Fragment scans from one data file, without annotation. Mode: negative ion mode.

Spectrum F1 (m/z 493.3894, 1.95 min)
78.959	10,
96.970	19,
174.947	15,
292.891	7,
294.880	7,
372.858	100

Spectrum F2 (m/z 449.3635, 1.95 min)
134.061	6,
178.051	100

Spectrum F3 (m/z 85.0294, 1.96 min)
84.951	100,
85.029	61

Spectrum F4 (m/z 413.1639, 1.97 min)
89.024	3,
127.088	15,
171.077	100,
307.084	3,
351.074	7

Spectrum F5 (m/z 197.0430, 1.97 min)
103.040	10,
141.868	4,
144.045	100,
189.030	9

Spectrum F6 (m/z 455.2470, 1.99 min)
216.090	3,
247.080	3,
261.096	100,
381.139	3

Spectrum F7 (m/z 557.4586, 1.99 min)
113.036	7,
131.046	100,
141.017	20,
153.028	8,
213.049	17,
235.031	23

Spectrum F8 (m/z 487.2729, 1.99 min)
101.024	4,
131.035	4,
149.045	100,
232.924	53

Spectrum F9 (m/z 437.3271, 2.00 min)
131.082	18,
232.924	27,
274.880	9,
292.891	100,
310.902	4

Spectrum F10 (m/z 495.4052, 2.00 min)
285.890	12,
328.933	3,
335.035	100,
353.045	7,
416.912	8,
417.038	15

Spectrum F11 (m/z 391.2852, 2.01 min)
203.083	100

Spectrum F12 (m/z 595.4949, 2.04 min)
122.061	9,
136.077	6,
148.077	14,
152.072	9,
180.067	48,
213.103	10,
227.119	4,
239.119	7,
241.134	21,
253.134	47,
267.150	3,
285.124	100
